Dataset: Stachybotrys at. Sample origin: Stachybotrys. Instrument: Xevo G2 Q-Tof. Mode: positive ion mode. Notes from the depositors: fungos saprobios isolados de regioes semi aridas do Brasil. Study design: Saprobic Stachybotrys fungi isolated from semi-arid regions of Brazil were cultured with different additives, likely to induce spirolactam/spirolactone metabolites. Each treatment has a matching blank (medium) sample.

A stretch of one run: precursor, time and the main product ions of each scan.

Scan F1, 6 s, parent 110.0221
| m/z | rel. int. |
|---|---|
| 87.0041 | 100 |
| 96.0094 | 65 |
| 99.9480 | 65 |
| 55.9345 | 40 |
| 90.9473 | 33 |
| 72.9373 | 22 |
| 86.0058 | 11 |
| 105.0143 | 11 |
| 88.0047 | 8 |
| 110.0201 | 7 |
| 77.9993 | 7 |
| 97.0099 | 7 |
| 81.9364 | 7 |
| 57.9348 | 6 |
| 100.9464 | 6 |
| 97.9524 | 5 |
| 88.9510 | 4 |
| 70.9420 | 4 |
| 106.0161 | 3 |
| 98.0065 | 3 |
| 106.9618 | 3 |
| 53.9397 | 2 |

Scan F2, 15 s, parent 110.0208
| m/z | rel. int. |
|---|---|
| 87.0038 | 100 |
| 99.9477 | 73 |
| 96.0086 | 61 |
| 55.9342 | 35 |
| 90.9475 | 22 |
| 110.0193 | 19 |
| 72.9370 | 15 |
| 77.9992 | 12 |
| 57.9350 | 10 |
| 106.0147 | 8 |
| 86.0066 | 8 |
| 100.9426 | 8 |
| 95.0112 | 8 |
| 97.0093 | 8 |
| 81.9386 | 7 |
| 88.0055 | 6 |
| 82.9948 | 5 |
| 94.0102 | 5 |
| 97.9511 | 4 |
| 98.0067 | 4 |
| 106.9645 | 4 |
| 99.0137 | 4 |

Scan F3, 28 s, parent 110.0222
| m/z | rel. int. |
|---|---|
| 87.0038 | 100 |
| 99.9477 | 55 |
| 96.0093 | 53 |
| 90.9474 | 35 |
| 55.9340 | 34 |
| 72.9370 | 14 |
| 105.0154 | 11 |
| 110.0197 | 10 |
| 77.9993 | 9 |
| 99.0118 | 9 |
| 81.9380 | 6 |
| 97.0106 | 5 |
| 57.9348 | 4 |
| 86.0058 | 4 |
| 95.0124 | 3 |
| 59.9306 | 3 |
| 106.0148 | 3 |
| 97.9522 | 3 |
| 98.9485 | 2 |
| 53.9397 | 2 |
| 84.0005 | 2 |
| 79.9981 | 2 |

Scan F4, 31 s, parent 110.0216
| m/z | rel. int. |
|---|---|
| 87.0043 | 100 |
| 99.9481 | 96 |
| 96.0093 | 83 |
| 55.9341 | 44 |
| 90.9485 | 39 |
| 72.9365 | 29 |
| 77.9991 | 17 |
| 81.9373 | 17 |
| 86.0070 | 16 |
| 97.0091 | 16 |
| 110.0192 | 15 |
| 106.0159 | 9 |
| 88.0054 | 9 |
| 98.0084 | 8 |
| 106.9634 | 7 |
| 53.9395 | 6 |
| 67.9342 | 6 |
| 97.9532 | 6 |
| 100.9413 | 6 |
| 88.9512 | 5 |
| 76.9984 | 5 |
| 101.9455 | 4 |

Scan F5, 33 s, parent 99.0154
| m/z | rel. int. |
|---|---|
| 96.0091 | 100 |
| 55.9344 | 83 |
| 90.9476 | 73 |
| 72.9374 | 60 |
| 87.0054 | 56 |
| 57.9347 | 22 |
| 73.9425 | 20 |
| 88.0020 | 14 |
| 89.9629 | 13 |
| 99.0165 | 13 |
| 94.9901 | 12 |
| 88.9507 | 11 |
| 89.9496 | 11 |
| 63.0186 | 11 |
| 70.9417 | 11 |
| 84.0433 | 11 |
| 97.0287 | 10 |
| 56.0529 | 10 |

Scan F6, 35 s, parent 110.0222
| m/z | rel. int. |
|---|---|
| 87.0039 | 100 |
| 96.0092 | 68 |
| 99.9479 | 61 |
| 55.9342 | 49 |
| 90.9478 | 36 |
| 72.9369 | 23 |
| 105.0138 | 19 |
| 110.0206 | 19 |
| 77.9982 | 14 |
| 81.9370 | 11 |
| 88.0039 | 9 |
| 97.0083 | 8 |
| 106.0160 | 8 |
| 53.9402 | 7 |
| 99.0124 | 7 |
| 95.0118 | 5 |
| 98.0061 | 5 |
| 86.0059 | 5 |
| 97.9528 | 5 |
| 95.9524 | 5 |
| 100.9433 | 3 |
| 89.9387 | 3 |

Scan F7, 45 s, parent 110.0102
| m/z | rel. int. |
|---|---|
| 87.0038 | 100 |
| 96.0092 | 70 |
| 99.9477 | 66 |
| 55.9344 | 27 |
| 90.9482 | 26 |
| 97.0089 | 18 |
| 72.9358 | 16 |
| 105.0030 | 16 |
| 86.0061 | 14 |
| 87.9927 | 14 |
| 68.9816 | 12 |
| 96.9896 | 8 |
| 106.0033 | 7 |
| 95.0114 | 7 |
| 69.9829 | 6 |
| 99.0139 | 6 |
| 100.0237 | 6 |
| 88.9909 | 5 |
| 84.0811 | 5 |
| 67.9351 | 5 |
| 94.0123 | 5 |
| 106.9627 | 5 |

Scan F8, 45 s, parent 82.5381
| m/z | rel. int. |
|---|---|
| 80.0336 | 100 |
| 71.0289 | 54 |
| 49.9875 | 24 |
| 72.0281 | 21 |
| 81.0322 | 20 |
| 69.0015 | 14 |
| 70.9417 | 14 |
| 65.9645 | 10 |
| 78.0320 | 10 |
| 58.9973 | 9 |
| 62.0245 | 9 |
| 79.9897 | 8 |
| 60.9929 | 7 |
| 67.9988 | 7 |
| 77.9929 | 7 |
| 70.9899 | 6 |
| 50.9889 | 4 |
| 67.0208 | 4 |

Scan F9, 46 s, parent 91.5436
| m/z | rel. int. |
|---|---|
| 80.0340 | 100 |
| 71.0290 | 90 |
| 89.0408 | 32 |
| 67.9978 | 19 |
| 82.0139 | 17 |
| 87.0052 | 13 |
| 86.0081 | 12 |
| 81.9365 | 9 |
| 49.9873 | 8 |
| 77.9918 | 8 |
| 55.9341 | 7 |
| 56.9652 | 6 |
| 60.0234 | 6 |
| 67.0208 | 5 |
| 77.0073 | 5 |
| 81.0339 | 4 |
| 62.0309 | 4 |
| 69.9941 | 4 |
| 84.0808 | 4 |
| 58.9980 | 4 |

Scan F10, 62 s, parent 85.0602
| m/z | rel. int. |
|---|---|
| 67.0165 | 100 |
| 85.0587 | 25 |
| 50.0138 | 20 |
| 45.9863 | 9 |
| 68.0556 | 8 |
| 65.0028 | 6 |
| 69.0118 | 5 |
| 66.0420 | 4 |
| 48.0006 | 3 |
| 48.9738 | 2 |
| 68.0196 | 2 |
| 52.0099 | 1 |
| 47.9672 | 1 |
| 59.9657 | 1 |
| 49.9626 | 1 |
| 66.0093 | 1 |

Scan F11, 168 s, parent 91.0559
| m/z | rel. int. |
|---|---|
| 91.0539 | 100 |
| 65.0381 | 76 |
| 55.9335 | 17 |
| 81.9374 | 6 |
| 88.0035 | 4 |

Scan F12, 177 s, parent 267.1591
| m/z | rel. int. |
|---|---|
| 267.1568 | 100 |
| 143.0686 | 17 |
| 107.0495 | 17 |
| 135.0789 | 16 |
| 153.0944 | 16 |
| 182.1093 | 15 |
| 118.9447 | 15 |
| 81.0708 | 14 |
| 107.0846 | 14 |
| 131.0840 | 14 |
| 161.0793 | 14 |
| 119.0624 | 13 |
| 105.0697 | 11 |
| 79.0550 | 11 |
| 70.0647 | 10 |
| 93.0670 | 10 |
| 91.0537 | 10 |
| 187.1444 | 10 |
| 120.0541 | 9 |
| 97.0646 | 9 |
| 100.0386 | 8 |
| 105.0308 | 8 |

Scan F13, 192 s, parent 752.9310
| m/z | rel. int. |
|---|---|
| 653.3604 | 100 |
| 215.1391 | 80 |
| 654.3643 | 27 |
| 340.1597 | 21 |
| 545.2958 | 17 |
| 752.9258 | 16 |
| 453.2451 | 14 |
| 70.0650 | 11 |
| 537.2977 | 11 |
| 226.1183 | 9 |
| 198.1235 | 9 |
| 655.3608 | 9 |
| 308.1988 | 9 |
| 425.2440 | 8 |
| 540.2766 | 8 |
| 743.9191 | 8 |
| 620.3326 | 8 |
| 409.2411 | 8 |
| 744.9245 | 7 |
| 638.3481 | 7 |
| 636.3422 | 7 |
| 316.1851 | 7 |

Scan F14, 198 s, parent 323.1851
| m/z | rel. int. |
|---|---|
| 323.1819 | 100 |
| 304.1615 | 20 |
| 265.0741 | 20 |
| 265.0184 | 17 |
| 235.1283 | 15 |
| 171.1166 | 14 |
| 91.0555 | 14 |
| 201.1078 | 12 |
| 238.0566 | 12 |
| 294.1157 | 12 |
| 77.0393 | 11 |
| 152.1148 | 11 |
| 183.0593 | 11 |
| 217.0509 | 11 |
| 121.0627 | 10 |
| 125.0795 | 10 |
| 226.0249 | 10 |
| 260.1430 | 10 |
| 142.0655 | 10 |
| 161.0534 | 10 |
| 307.9021 | 10 |
| 100.0418 | 10 |

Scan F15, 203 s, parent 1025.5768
| m/z | rel. int. |
|---|---|
| 1025.5642 | 100 |
| 827.4290 | 66 |
| 828.4317 | 38 |
| 781.4604 | 26 |
| 583.3207 | 17 |
| 829.4306 | 10 |
| 782.4630 | 8 |
| 682.3896 | 7 |
| 342.1788 | 5 |
| 783.4654 | 5 |
| 584.3242 | 5 |
| 554.3297 | 5 |
| 455.2655 | 5 |
| 653.4025 | 4 |
| 810.3940 | 4 |
| 356.1450 | 3 |
| 427.2654 | 3 |
| 486.2666 | 3 |
| 811.4079 | 3 |
| 373.1749 | 3 |
| 1023.5694 | 2 |
| 355.1577 | 2 |

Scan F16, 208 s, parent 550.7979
| m/z | rel. int. |
|---|---|
| 230.1135 | 100 |
| 70.0652 | 31 |
| 155.0822 | 25 |
| 136.0753 | 19 |
| 231.1166 | 15 |
| 263.1403 | 13 |
| 245.1290 | 13 |
| 365.2179 | 11 |
| 213.0865 | 9 |
| 217.1317 | 8 |
| 419.7247 | 8 |
| 183.1480 | 7 |
| 507.2600 | 7 |
| 240.1696 | 6 |
| 337.2221 | 6 |
| 127.0855 | 5 |
| 188.1438 | 5 |
| 235.1404 | 5 |
| 133.0606 | 5 |
| 366.2226 | 5 |
| 215.1342 | 5 |
| 302.1473 | 4 |

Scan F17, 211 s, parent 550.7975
| m/z | rel. int. |
|---|---|
| 230.1134 | 100 |
| 70.0649 | 26 |
| 235.1439 | 21 |
| 136.0748 | 20 |
| 155.0804 | 16 |
| 245.1276 | 13 |
| 365.2169 | 12 |
| 183.1496 | 11 |
| 217.1361 | 11 |
| 263.1382 | 10 |
| 231.1164 | 10 |
| 213.0860 | 9 |
| 240.1696 | 6 |
| 218.1356 | 5 |
| 252.1321 | 5 |
| 419.7250 | 5 |
| 127.0863 | 5 |
| 337.2241 | 4 |
| 399.2017 | 4 |
| 360.1944 | 4 |
| 133.0598 | 4 |
| 116.0698 | 4 |

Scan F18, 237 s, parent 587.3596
| m/z | rel. int. |
|---|---|
| 305.1713 | 100 |
| 306.1762 | 29 |
| 255.1115 | 17 |
| 380.1587 | 9 |
| 283.1053 | 9 |
| 234.0733 | 6 |
| 227.1160 | 6 |
| 346.1917 | 6 |
| 263.1379 | 5 |
| 269.1252 | 4 |
| 183.1483 | 4 |
| 489.2437 | 4 |
| 491.2436 | 4 |
| 483.4594 | 4 |
| 109.1027 | 4 |
| 347.2034 | 3 |
| 308.1053 | 3 |
| 493.2394 | 3 |
| 237.1089 | 3 |
| 445.2437 | 3 |
| 466.2448 | 3 |
| 490.6893 | 3 |

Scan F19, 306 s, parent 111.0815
| m/z | rel. int. |
|---|---|
| 87.0037 | 100 |
| 96.0094 | 59 |
| 99.9483 | 51 |
| 55.9340 | 43 |
| 72.9362 | 30 |
| 108.9581 | 28 |
| 90.9480 | 22 |
| 105.0156 | 17 |
| 78.0009 | 14 |
| 81.9365 | 13 |
| 57.9364 | 10 |
| 107.0127 | 9 |
| 88.9523 | 8 |
| 88.0033 | 7 |
| 74.9978 | 5 |
| 95.0103 | 5 |
| 94.0801 | 5 |
| 87.0850 | 5 |
| 109.0224 | 5 |
| 71.9297 | 5 |
| 81.0326 | 4 |
| 70.9431 | 4 |

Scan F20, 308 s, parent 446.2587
| m/z | rel. int. |
|---|---|
| 446.2528 | 100 |
| 124.0387 | 33 |
| 71.0488 | 3 |
| 192.0665 | 2 |
| 95.0865 | 2 |
| 125.0427 | 2 |
| 91.0556 | 2 |
| 428.2466 | 2 |
| 119.0851 | 2 |
| 93.0706 | 1 |
| 105.0706 | 1 |
| 367.2386 | 1 |
| 81.0693 | 1 |
| 107.0858 | 1 |
| 79.0545 | 1 |
| 245.0797 | 1 |
| 429.2456 | 1 |
| 55.0542 | 1 |
| 179.0323 | 1 |
| 177.0617 | 1 |
| 123.1166 | 1 |
| 273.1150 | 1 |

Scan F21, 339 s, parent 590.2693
| m/z | rel. int. |
|---|---|
| 590.2646 | 100 |
| 201.0157 | 73 |
| 409.1935 | 32 |
| 427.2055 | 26 |
| 588.3060 | 22 |
| 203.0518 | 20 |
| 202.0192 | 19 |
| 411.2406 | 14 |
| 588.2607 | 11 |
| 410.1986 | 10 |
| 204.0561 | 10 |
| 428.2083 | 8 |
| 471.2575 | 7 |
| 429.1876 | 6 |
| 179.0336 | 6 |
| 572.2747 | 6 |
| 216.0248 | 6 |
| 573.2579 | 5 |
| 398.2354 | 5 |
| 179.0698 | 5 |
| 203.0231 | 5 |
| 135.1156 | 5 |

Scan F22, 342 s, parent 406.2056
| m/z | rel. int. |
|---|---|
| 189.0900 | 100 |
| 160.0751 | 94 |
| 179.0333 | 38 |
| 229.1193 | 22 |
| 161.0943 | 15 |
| 133.0635 | 12 |
| 190.0945 | 12 |
| 171.0796 | 11 |
| 180.0363 | 9 |
| 128.0607 | 8 |
| 178.0503 | 8 |
| 369.2052 | 8 |
| 211.1122 | 8 |
| 109.1017 | 7 |
| 387.2201 | 7 |
| 384.2175 | 7 |
| 247.1322 | 7 |
| 146.0698 | 6 |
| 145.0655 | 6 |
| 173.0572 | 5 |
| 351.1555 | 5 |
| 301.1424 | 5 |

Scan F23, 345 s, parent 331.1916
| m/z | rel. int. |
|---|---|
| 331.1880 | 100 |
| 256.1306 | 28 |
| 108.0869 | 22 |
| 158.0596 | 21 |
| 121.1015 | 20 |
| 120.0922 | 19 |
| 111.0763 | 16 |
| 198.1280 | 16 |
| 187.1426 | 14 |
| 269.1853 | 14 |
| 144.0770 | 13 |
| 92.0575 | 12 |
| 95.0851 | 12 |
| 229.0966 | 12 |
| 284.2318 | 11 |
| 119.0817 | 11 |
| 171.0921 | 11 |
| 242.0751 | 11 |
| 115.0546 | 11 |
| 201.1124 | 11 |
| 125.0933 | 11 |
| 244.0798 | 11 |

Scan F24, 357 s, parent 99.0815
| m/z | rel. int. |
|---|---|
| 87.0049 | 100 |
| 90.9491 | 64 |
| 96.0096 | 56 |
| 55.9331 | 50 |
| 72.9358 | 28 |
| 81.9392 | 23 |
| 97.0069 | 21 |
| 57.9345 | 12 |
| 87.0272 | 12 |
| 82.9982 | 11 |
| 77.0160 | 11 |
| 56.9410 | 9 |
| 85.0038 | 8 |

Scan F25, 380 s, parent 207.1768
| m/z | rel. int. |
|---|---|
| 107.0862 | 100 |
| 109.1014 | 94 |
| 91.0541 | 89 |
| 189.1629 | 78 |
| 95.0866 | 78 |
| 121.1022 | 77 |
| 93.0691 | 66 |
| 81.0691 | 65 |
| 133.1017 | 58 |
| 147.1160 | 51 |
| 67.0531 | 46 |
| 55.0540 | 44 |
| 131.0475 | 44 |
| 119.0889 | 40 |
| 190.1692 | 38 |
| 135.1147 | 35 |
| 163.0561 | 29 |
| 79.0548 | 27 |
| 164.0325 | 25 |
| 65.0383 | 25 |
| 105.0467 | 22 |
| 191.0667 | 18 |

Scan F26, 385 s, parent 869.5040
| m/z | rel. int. |
|---|---|
| 486.2849 | 100 |
| 487.2880 | 30 |
| 468.2738 | 17 |
| 469.2773 | 7 |
| 488.2897 | 6 |
| 384.2159 | 1 |

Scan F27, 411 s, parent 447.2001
| m/z | rel. int. |
|---|---|
| 367.2370 | 100 |
| 177.0653 | 41 |
| 447.1949 | 35 |
| 368.2391 | 22 |
| 216.0893 | 14 |
| 178.0723 | 9 |
| 215.0851 | 8 |
| 189.0677 | 7 |
| 203.0803 | 7 |
| 178.0492 | 6 |
| 369.2333 | 6 |
| 232.0940 | 6 |
| 244.1206 | 5 |
| 231.1153 | 5 |
| 176.0337 | 4 |
| 370.2375 | 3 |
| 218.0819 | 3 |
| 216.0632 | 3 |
| 189.1673 | 3 |
| 204.0875 | 3 |
| 283.1432 | 3 |
| 233.0955 | 3 |

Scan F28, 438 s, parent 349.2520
| m/z | rel. int. |
|---|---|
| 109.1007 | 100 |
| 97.1025 | 82 |
| 271.1310 | 62 |
| 91.0551 | 59 |
| 197.0874 | 53 |
| 139.1104 | 50 |
| 143.0829 | 50 |
| 329.2124 | 50 |
| 117.0684 | 49 |
| 133.1009 | 49 |
| 178.0479 | 48 |
| 55.0560 | 46 |
| 121.1012 | 46 |
| 93.0681 | 42 |
| 207.0463 | 39 |
| 105.0708 | 38 |
| 291.1497 | 38 |
| 161.1300 | 37 |
| 126.0579 | 35 |
| 155.0739 | 35 |
| 265.1156 | 35 |
| 207.1728 | 33 |

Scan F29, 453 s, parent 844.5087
| m/z | rel. int. |
|---|---|
| 844.4994 | 100 |
| 371.2180 | 6 |
| 372.2227 | 2 |
| 842.4938 | 2 |
| 472.2711 | 2 |
| 827.4816 | 2 |
| 373.2014 | 2 |
| 515.2471 | 1 |
| 458.2482 | 1 |
| 495.2494 | 1 |
| 748.4578 | 1 |
| 163.0398 | 1 |
| 474.2808 | 1 |
| 494.2522 | 1 |
| 222.0793 | 1 |
| 574.2003 | 1 |
| 353.2056 | 1 |
| 373.1563 | 1 |
| 762.4832 | 1 |
| 841.4604 | 1 |
| 552.2789 | 1 |
| 386.2010 | 1 |

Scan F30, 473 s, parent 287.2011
| m/z | rel. int. |
|---|---|
| 287.1979 | 100 |
| 272.1314 | 16 |
| 271.1333 | 15 |
| 173.0573 | 11 |
| 220.0788 | 10 |
| 141.0698 | 9 |
| 142.0750 | 8 |
| 107.0498 | 8 |
| 57.0692 | 7 |
| 137.1315 | 7 |
| 171.0837 | 7 |
| 91.0552 | 7 |
| 163.1479 | 6 |
| 115.0554 | 6 |
| 197.1065 | 6 |
| 109.0655 | 6 |
| 242.1624 | 6 |
| 110.0700 | 6 |
| 110.1063 | 6 |
| 133.0653 | 5 |
| 189.0655 | 5 |
| 167.0933 | 5 |

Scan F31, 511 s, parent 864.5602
| m/z | rel. int. |
|---|---|
| 864.5513 | 100 |
| 413.2381 | 1 |
| 656.3736 | 1 |
| 862.5129 | 1 |
| 805.4470 | 1 |
| 564.2859 | 1 |
| 479.2645 | 1 |
| 862.4495 | 1 |
| 586.2530 | 1 |
| 409.1956 | 1 |
| 376.2468 | 1 |
| 385.2137 | 1 |
| 781.3195 | 1 |
| 831.4075 | 1 |
| 773.5691 | 1 |

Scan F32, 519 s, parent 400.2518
| m/z | rel. int. |
|---|---|
| 400.2478 | 100 |
| 124.0388 | 51 |
| 125.0425 | 7 |
| 220.0629 | 3 |
| 176.0695 | 2 |
| 80.0503 | 2 |
| 91.0520 | 2 |
| 163.0392 | 1 |
| 177.0182 | 1 |
| 203.0707 | 1 |
| 119.0854 | 1 |
| 178.0794 | 1 |
| 105.0694 | 1 |
| 209.0389 | 1 |
| 93.0708 | 1 |
| 105.0502 | 1 |
| 151.0384 | 1 |
| 398.2404 | 1 |
| 218.1175 | 1 |
| 121.1004 | 1 |
| 96.0446 | 1 |
| 78.0336 | 1 |

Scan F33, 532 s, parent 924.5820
| m/z | rel. int. |
|---|---|
| 924.5716 | 100 |
| 371.2255 | 4 |
| 468.2758 | 2 |
| 413.2306 | 2 |
| 469.2780 | 2 |
| 424.1583 | 1 |
| 497.2940 | 1 |
| 552.2098 | 1 |
| 373.2279 | 1 |
| 535.2604 | 1 |
| 178.0504 | 1 |
| 369.2134 | 1 |
| 553.2795 | 1 |
| 803.8631 | 1 |
| 370.2372 | 1 |
| 440.2841 | 1 |
| 350.2224 | 1 |
| 414.2374 | 1 |
| 922.5107 | 1 |
| 559.3302 | 1 |
| 462.2895 | 1 |
| 497.3532 | 1 |

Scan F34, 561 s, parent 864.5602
| m/z | rel. int. |
|---|---|
| 864.5516 | 100 |
| 497.2853 | 1 |
| 498.2955 | 1 |
| 497.3151 | 1 |
| 413.2281 | 1 |

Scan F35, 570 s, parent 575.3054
| m/z | rel. int. |
|---|---|
| 575.2987 | 100 |
| 325.1061 | 49 |
| 545.2881 | 27 |
| 295.0957 | 25 |
| 175.0755 | 22 |
| 151.0381 | 18 |
| 307.0958 | 18 |
| 326.1097 | 14 |
| 223.0754 | 13 |
| 277.0852 | 13 |
| 546.2933 | 10 |
| 189.1637 | 10 |
| 135.0435 | 9 |
| 163.0381 | 9 |
| 279.1006 | 6 |
| 325.2333 | 5 |
| 296.0994 | 5 |
| 249.0892 | 4 |
| 425.2679 | 4 |
| 278.0901 | 3 |
| 308.0990 | 3 |
| 191.1807 | 3 |

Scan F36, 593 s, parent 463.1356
| m/z | rel. int. |
|---|---|
| 225.0431 | 100 |
| 223.0634 | 100 |
| 299.0621 | 85 |
| 297.0824 | 26 |
| 207.0322 | 26 |
| 355.0694 | 26 |
| 281.0507 | 24 |
| 300.0625 | 19 |
| 226.0432 | 19 |
| 224.0643 | 17 |
| 283.0307 | 17 |
| 227.0396 | 11 |
| 167.0552 | 10 |
| 301.0598 | 10 |
| 73.0467 | 8 |
| 149.0444 | 8 |
| 371.1003 | 7 |
| 91.0575 | 7 |
| 356.0695 | 7 |
| 265.0199 | 7 |
| 285.0110 | 7 |
| 266.9991 | 7 |

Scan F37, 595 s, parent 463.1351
| m/z | rel. int. |
|---|---|
| 223.0632 | 100 |
| 225.0428 | 96 |
| 299.0616 | 86 |
| 297.0823 | 25 |
| 355.0693 | 25 |
| 207.0316 | 23 |
| 224.0639 | 20 |
| 300.0625 | 20 |
| 281.0512 | 19 |
| 226.0432 | 17 |
| 283.0308 | 14 |
| 167.0550 | 12 |
| 301.0586 | 12 |
| 149.0452 | 9 |
| 371.1002 | 9 |
| 227.0403 | 9 |
| 285.0099 | 8 |
| 266.9991 | 8 |
| 73.0463 | 8 |
| 91.0571 | 8 |
| 265.0198 | 7 |
| 282.0510 | 6 |

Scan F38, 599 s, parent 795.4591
| m/z | rel. int. |
|---|---|
| 795.4514 | 100 |
| 777.4390 | 14 |
| 577.2811 | 8 |
| 778.4476 | 7 |
| 709.3729 | 5 |
| 336.1912 | 3 |
| 695.4028 | 2 |
| 691.3621 | 2 |
| 413.2338 | 2 |
| 481.2873 | 2 |
| 710.3842 | 2 |
| 578.2919 | 2 |
| 371.2206 | 2 |
| 480.2763 | 2 |
| 609.3245 | 1 |
| 775.4744 | 1 |
| 559.2714 | 1 |
| 779.4537 | 1 |
| 479.2733 | 1 |
| 312.1977 | 1 |
| 692.3742 | 1 |
| 534.2785 | 1 |

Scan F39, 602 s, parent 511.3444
| m/z | rel. int. |
|---|---|
| 511.3373 | 100 |
| 307.0974 | 9 |
| 325.2117 | 9 |
| 509.3153 | 9 |
| 491.3443 | 9 |
| 219.0972 | 7 |
| 478.2904 | 7 |
| 183.0818 | 7 |
| 361.1452 | 6 |
| 494.2728 | 6 |
| 492.2891 | 6 |
| 189.1629 | 5 |
| 303.0759 | 5 |
| 509.3759 | 5 |
| 202.0867 | 5 |
| 242.1232 | 5 |
| 295.0929 | 5 |
| 147.1175 | 5 |
| 479.3190 | 5 |
| 259.1274 | 5 |
| 373.1480 | 5 |
| 233.1508 | 5 |

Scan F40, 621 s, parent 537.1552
| m/z | rel. int. |
|---|---|
| 371.1006 | 100 |
| 355.0699 | 90 |
| 223.0634 | 75 |
| 225.0428 | 61 |
| 299.0618 | 55 |
| 285.0098 | 54 |
| 73.0467 | 38 |
| 372.1014 | 30 |
| 356.0702 | 30 |
| 91.0571 | 24 |
| 373.0974 | 19 |
| 357.0672 | 18 |
| 281.0513 | 16 |
| 266.9991 | 16 |
| 207.0319 | 15 |
| 224.0635 | 14 |
| 300.0624 | 14 |
| 226.0434 | 12 |
| 286.0098 | 11 |
| 297.0826 | 9 |
| 167.0550 | 8 |
| 149.0442 | 6 |

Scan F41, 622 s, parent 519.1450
| m/z | rel. int. |
|---|---|
| 299.0609 | 100 |
| 300.0626 | 27 |
| 415.0354 | 24 |
| 167.0547 | 22 |
| 149.0436 | 22 |
| 281.0518 | 17 |
| 503.1083 | 17 |
| 416.0360 | 13 |
| 479.3120 | 13 |
| 91.0573 | 12 |
| 359.0277 | 11 |
| 301.0588 | 10 |
| 282.0480 | 10 |
| 239.0925 | 10 |
| 225.0455 | 10 |
| 147.0645 | 9 |
| 344.9736 | 9 |
| 283.0355 | 9 |
| 517.2519 | 7 |
| 73.0472 | 7 |
| 265.0196 | 7 |
| 417.0310 | 7 |

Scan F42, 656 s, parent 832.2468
| m/z | rel. int. |
|---|---|
| 832.2420 | 100 |
| 355.0694 | 67 |
| 239.0955 | 32 |
| 299.0623 | 27 |
| 356.0704 | 22 |
| 359.0281 | 19 |
| 221.0836 | 15 |
| 225.0418 | 15 |
| 281.0524 | 15 |
| 149.0446 | 14 |
| 167.0555 | 14 |
| 285.0098 | 13 |
| 300.0634 | 11 |
| 357.0668 | 10 |
| 415.0392 | 9 |
| 503.1031 | 8 |
| 301.0604 | 7 |
| 73.0468 | 7 |
| 266.9958 | 7 |
| 578.1334 | 7 |
| 429.0897 | 6 |
| 240.0944 | 5 |

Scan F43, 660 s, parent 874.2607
| m/z | rel. int. |
|---|---|
| 483.3790 | 100 |
| 355.0695 | 81 |
| 299.0605 | 34 |
| 484.3817 | 33 |
| 356.0700 | 28 |
| 239.0951 | 25 |
| 816.2147 | 23 |
| 815.2119 | 18 |
| 503.1070 | 14 |
| 357.0675 | 13 |
| 577.1263 | 13 |
| 167.0550 | 12 |
| 817.2139 | 12 |
| 300.0623 | 11 |
| 481.3622 | 11 |
| 504.1063 | 10 |
| 221.0877 | 9 |
| 413.2667 | 9 |
| 281.0515 | 9 |
| 359.0274 | 9 |
| 225.0440 | 9 |
| 285.0098 | 9 |

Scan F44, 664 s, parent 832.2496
| m/z | rel. int. |
|---|---|
| 832.2401 | 100 |
| 355.0698 | 67 |
| 239.0949 | 43 |
| 299.0617 | 38 |
| 356.0699 | 27 |
| 359.0278 | 18 |
| 167.0549 | 17 |
| 225.0424 | 17 |
| 149.0447 | 16 |
| 221.0842 | 15 |
| 285.0088 | 13 |
| 281.0502 | 12 |
| 300.0622 | 11 |
| 357.0688 | 11 |
| 415.0356 | 10 |
| 240.0939 | 9 |
| 73.0466 | 8 |
| 360.0291 | 7 |
| 429.0907 | 7 |
| 147.0648 | 7 |
| 341.0162 | 7 |
| 503.1065 | 6 |

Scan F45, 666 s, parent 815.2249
| m/z | rel. int. |
|---|---|
| 355.0697 | 100 |
| 239.0950 | 40 |
| 356.0712 | 35 |
| 299.0622 | 34 |
| 167.0557 | 19 |
| 281.0509 | 17 |
| 285.0087 | 15 |
| 149.0445 | 15 |
| 221.0845 | 14 |
| 357.0677 | 14 |
| 503.1054 | 13 |
| 225.0431 | 13 |
| 429.0891 | 13 |
| 300.0628 | 11 |
| 73.0473 | 10 |
| 504.1069 | 10 |
| 415.0349 | 9 |
| 240.0966 | 9 |
| 359.0270 | 8 |
| 91.0576 | 7 |
| 430.0882 | 7 |
| 373.0798 | 6 |

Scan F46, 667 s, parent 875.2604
| m/z | rel. int. |
|---|---|
| 355.0695 | 100 |
| 299.0613 | 46 |
| 239.0947 | 38 |
| 356.0696 | 32 |
| 577.1261 | 21 |
| 815.2155 | 20 |
| 357.0678 | 19 |
| 503.1073 | 19 |
| 817.2140 | 17 |
| 816.2149 | 17 |
| 225.0425 | 14 |
| 167.0550 | 13 |
| 359.0278 | 13 |
| 149.0444 | 13 |
| 285.0099 | 11 |
| 578.1242 | 11 |
| 429.0878 | 11 |
| 281.0507 | 11 |
| 221.0839 | 10 |
| 504.1093 | 10 |
| 373.0794 | 10 |
| 300.0634 | 8 |

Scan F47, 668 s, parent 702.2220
| m/z | rel. int. |
|---|---|
| 371.1007 | 100 |
| 223.0636 | 50 |
| 445.1192 | 48 |
| 355.0697 | 46 |
| 299.0624 | 39 |
| 372.1027 | 39 |
| 285.0100 | 28 |
| 297.0821 | 27 |
| 429.0880 | 25 |
| 373.0983 | 24 |
| 446.1196 | 23 |
| 359.0284 | 22 |
| 281.0513 | 18 |
| 225.0430 | 17 |
| 356.0704 | 16 |
| 167.0550 | 15 |
| 224.0646 | 12 |
| 447.1168 | 11 |
| 300.0629 | 11 |
| 430.0892 | 11 |
| 73.0461 | 11 |
| 266.9984 | 10 |

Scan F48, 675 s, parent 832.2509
| m/z | rel. int. |
|---|---|
| 832.2399 | 100 |
| 355.0695 | 63 |
| 239.0946 | 43 |
| 299.0611 | 43 |
| 356.0706 | 21 |
| 167.0550 | 20 |
| 225.0423 | 18 |
| 359.0286 | 17 |
| 149.0446 | 16 |
| 221.0838 | 15 |
| 285.0103 | 12 |
| 357.0672 | 12 |
| 281.0510 | 11 |
| 415.0361 | 11 |
| 300.0627 | 11 |
| 73.0466 | 9 |
| 147.0652 | 8 |
| 240.0958 | 8 |
| 301.0599 | 7 |
| 503.1064 | 6 |
| 429.0879 | 6 |
| 360.0275 | 5 |

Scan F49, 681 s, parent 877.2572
| m/z | rel. int. |
|---|---|
| 355.0691 | 100 |
| 356.0699 | 59 |
| 239.0943 | 47 |
| 357.0671 | 38 |
| 299.0610 | 36 |
| 816.2122 | 29 |
| 503.1058 | 25 |
| 817.2130 | 24 |
| 301.0590 | 20 |
| 467.3141 | 20 |
| 225.0431 | 18 |
| 577.1240 | 18 |
| 818.2155 | 17 |
| 285.0100 | 17 |
| 167.0561 | 17 |
| 281.0516 | 17 |
| 240.0971 | 17 |
| 429.0883 | 16 |
| 221.0834 | 16 |
| 359.0285 | 14 |
| 504.1086 | 14 |
| 300.0612 | 14 |

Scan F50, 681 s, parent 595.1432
| m/z | rel. int. |
|---|---|
| 299.0623 | 100 |
| 355.0689 | 75 |
| 223.0618 | 71 |
| 297.0816 | 62 |
| 225.0425 | 50 |
| 281.0524 | 47 |
| 301.0577 | 27 |
| 285.0084 | 26 |
| 300.0616 | 24 |
| 282.0531 | 23 |
| 283.0314 | 20 |
| 356.0687 | 20 |
| 298.0847 | 18 |
| 73.0465 | 17 |
| 593.4134 | 15 |
| 207.0328 | 14 |
| 283.0473 | 13 |
| 286.0056 | 12 |
| 373.0913 | 10 |
| 224.0625 | 9 |
| 371.1019 | 9 |
| 266.9998 | 9 |

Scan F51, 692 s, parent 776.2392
| m/z | rel. int. |
|---|---|
| 371.1001 | 100 |
| 355.0695 | 65 |
| 445.1186 | 46 |
| 223.0632 | 43 |
| 299.0609 | 39 |
| 372.1016 | 32 |
| 359.0279 | 30 |
| 285.0085 | 27 |
| 446.1206 | 22 |
| 776.2295 | 21 |
| 373.0984 | 20 |
| 356.0700 | 19 |
| 429.0877 | 19 |
| 503.1064 | 16 |
| 297.0822 | 15 |
| 73.0462 | 14 |
| 167.0543 | 13 |
| 300.0617 | 13 |
| 281.0506 | 13 |
| 447.1180 | 11 |
| 519.1350 | 11 |
| 149.0442 | 11 |

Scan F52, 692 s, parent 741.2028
| m/z | rel. int. |
|---|---|
| 299.0608 | 100 |
| 381.2956 | 83 |
| 503.1071 | 74 |
| 429.0875 | 47 |
| 504.1049 | 37 |
| 239.0951 | 36 |
| 167.0543 | 33 |
| 355.0684 | 30 |
| 359.0276 | 28 |
| 281.0500 | 27 |
| 149.0446 | 27 |
| 300.0616 | 26 |
| 505.1037 | 21 |
| 147.0641 | 17 |
| 301.0600 | 17 |
| 344.9762 | 16 |
| 225.0428 | 15 |
| 430.0881 | 15 |
| 73.0463 | 14 |
| 431.0885 | 12 |
| 341.0171 | 12 |
| 91.0568 | 12 |

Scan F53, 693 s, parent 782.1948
| m/z | rel. int. |
|---|---|
| 782.1849 | 100 |
| 373.0978 | 11 |
| 357.0680 | 9 |
| 371.0968 | 8 |
| 372.1008 | 6 |
| 223.0640 | 6 |
| 358.0703 | 6 |
| 355.0718 | 5 |
| 374.1037 | 4 |
| 356.0727 | 4 |
| 302.0577 | 4 |
| 448.1118 | 4 |
| 779.2352 | 4 |
| 744.1942 | 4 |
| 149.0443 | 4 |
| 359.0609 | 4 |
| 431.0841 | 3 |
| 361.0286 | 3 |
| 375.0937 | 3 |
| 447.1195 | 3 |
| 301.0634 | 3 |
| 371.2211 | 3 |

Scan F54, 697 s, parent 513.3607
| m/z | rel. int. |
|---|---|
| 513.3535 | 100 |
| 481.3273 | 34 |
| 449.3020 | 11 |
| 511.3372 | 8 |
| 482.3302 | 6 |
| 511.4114 | 3 |
| 450.3070 | 3 |
| 405.3142 | 2 |
| 437.3383 | 2 |
| 483.3291 | 2 |
| 493.3521 | 1 |
| 407.3143 | 1 |
| 231.1729 | 1 |
| 451.3135 | 1 |
| 406.3115 | 1 |
| 69.0695 | 1 |
| 424.3096 | 1 |
| 496.4424 | 1 |
| 495.4262 | 1 |
| 105.0679 | 1 |
| 425.3220 | 1 |
| 441.3714 | 1 |

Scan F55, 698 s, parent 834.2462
| m/z | rel. int. |
|---|---|
| 834.2389 | 100 |
| 355.0695 | 88 |
| 832.2404 | 85 |
| 299.0614 | 55 |
| 239.0946 | 50 |
| 356.0695 | 36 |
| 357.0666 | 23 |
| 167.0551 | 22 |
| 221.0838 | 22 |
| 359.0279 | 21 |
| 149.0444 | 20 |
| 281.0512 | 19 |
| 225.0424 | 17 |
| 300.0621 | 16 |
| 285.0102 | 16 |
| 240.0955 | 12 |
| 415.0364 | 11 |
| 73.0467 | 10 |
| 301.0590 | 9 |
| 147.0655 | 9 |
| 503.1063 | 8 |
| 360.0282 | 8 |

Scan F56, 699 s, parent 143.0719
| m/z | rel. int. |
|---|---|
| 62.9292 | 100 |
| 121.9664 | 60 |
| 131.9620 | 27 |
| 103.9580 | 12 |
| 84.0439 | 9 |
| 67.0155 | 8 |
| 100.9417 | 6 |
| 124.0302 | 5 |
| 85.0581 | 5 |
| 56.9409 | 4 |
| 135.9502 | 4 |
| 127.0162 | 3 |

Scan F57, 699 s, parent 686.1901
| m/z | rel. int. |
|---|---|
| 223.0632 | 100 |
| 371.1006 | 89 |
| 299.0613 | 66 |
| 355.0688 | 65 |
| 297.0827 | 39 |
| 225.0428 | 38 |
| 356.0704 | 29 |
| 285.0109 | 24 |
| 373.0811 | 23 |
| 224.0642 | 23 |
| 359.0284 | 21 |
| 372.1009 | 20 |
| 429.0860 | 20 |
| 300.0634 | 20 |
| 281.0514 | 19 |
| 266.9981 | 16 |
| 357.0684 | 15 |
| 374.0745 | 11 |
| 301.0572 | 11 |
| 684.4226 | 10 |
| 91.0580 | 10 |
| 298.0815 | 10 |

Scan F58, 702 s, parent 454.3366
| m/z | rel. int. |
|---|---|
| 69.0698 | 100 |
| 176.0709 | 78 |
| 234.1157 | 72 |
| 424.3159 | 67 |
| 81.0699 | 66 |
| 406.3071 | 57 |
| 95.0858 | 57 |
| 425.3126 | 57 |
| 314.2464 | 56 |
| 384.2505 | 56 |
| 436.3240 | 54 |
| 125.1338 | 50 |
| 204.0998 | 49 |
| 149.0574 | 46 |
| 190.0890 | 43 |
| 161.1353 | 41 |
| 178.0488 | 39 |
| 198.1037 | 38 |
| 192.0928 | 36 |
| 213.1297 | 36 |
| 83.0849 | 35 |
| 423.3121 | 35 |

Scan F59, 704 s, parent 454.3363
| m/z | rel. int. |
|---|---|
| 454.3304 | 100 |
| 436.3192 | 12 |
| 354.2431 | 10 |
| 204.0997 | 10 |
| 424.3223 | 10 |
| 176.0714 | 10 |
| 413.2625 | 10 |
| 105.0721 | 9 |
| 384.2518 | 9 |
| 69.0690 | 8 |
| 192.1011 | 8 |
| 330.2103 | 8 |
| 452.3175 | 8 |
| 422.3055 | 7 |
| 234.1144 | 6 |
| 241.1197 | 6 |
| 171.0789 | 6 |
| 178.0876 | 6 |
| 206.1158 | 6 |
| 425.3169 | 6 |
| 112.0850 | 5 |
| 190.0878 | 5 |

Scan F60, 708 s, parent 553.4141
| m/z | rel. int. |
|---|---|
| 553.4101 | 100 |
| 551.6309 | 63 |
| 551.4047 | 34 |
| 129.9873 | 28 |
| 550.6278 | 26 |
| 298.3470 | 8 |
| 371.0990 | 7 |
| 511.3405 | 7 |
| 299.0655 | 5 |
| 513.3510 | 5 |
| 377.2083 | 4 |
| 107.9678 | 4 |
| 551.5184 | 4 |
| 496.3387 | 4 |
| 299.3473 | 4 |
| 551.3222 | 3 |
| 512.3507 | 3 |
| 372.1027 | 3 |
| 479.3051 | 3 |
| 269.1863 | 3 |
| 297.1702 | 3 |
| 95.0875 | 3 |

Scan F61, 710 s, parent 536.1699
| m/z | rel. int. |
|---|---|
| 299.0620 | 100 |
| 503.1068 | 39 |
| 281.0509 | 36 |
| 167.0551 | 25 |
| 149.0442 | 22 |
| 300.0621 | 21 |
| 519.1384 | 20 |
| 415.0353 | 17 |
| 505.1037 | 17 |
| 225.0420 | 16 |
| 504.1067 | 14 |
| 344.9760 | 13 |
| 147.0650 | 13 |
| 301.0602 | 12 |
| 239.0952 | 11 |
| 536.1638 | 10 |
| 73.0464 | 9 |
| 416.0367 | 9 |
| 282.0510 | 8 |
| 326.9663 | 7 |
| 283.0315 | 7 |
| 520.1367 | 7 |

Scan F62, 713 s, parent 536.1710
| m/z | rel. int. |
|---|---|
| 299.0622 | 100 |
| 167.0554 | 42 |
| 149.0447 | 40 |
| 281.0517 | 33 |
| 503.1066 | 28 |
| 73.0467 | 27 |
| 300.0622 | 23 |
| 147.0655 | 20 |
| 225.0430 | 16 |
| 344.9761 | 14 |
| 301.0593 | 13 |
| 283.0317 | 13 |
| 91.0575 | 13 |
| 504.1070 | 12 |
| 519.1390 | 11 |
| 415.0359 | 10 |
| 239.0948 | 10 |
| 282.0516 | 8 |
| 505.1046 | 8 |
| 536.1640 | 7 |
| 326.9662 | 6 |
| 359.0283 | 6 |

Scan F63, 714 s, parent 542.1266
| m/z | rel. int. |
|---|---|
| 542.1208 | 100 |
| 507.1031 | 4 |
| 301.0586 | 3 |
| 283.0464 | 3 |
| 540.3703 | 2 |
| 303.0578 | 2 |
| 302.0628 | 2 |
| 540.1641 | 1 |
| 508.1043 | 1 |
| 419.0353 | 1 |
| 524.1346 | 1 |
| 523.1378 | 1 |
| 149.0443 | 1 |
| 73.0459 | 1 |
| 134.0452 | 1 |
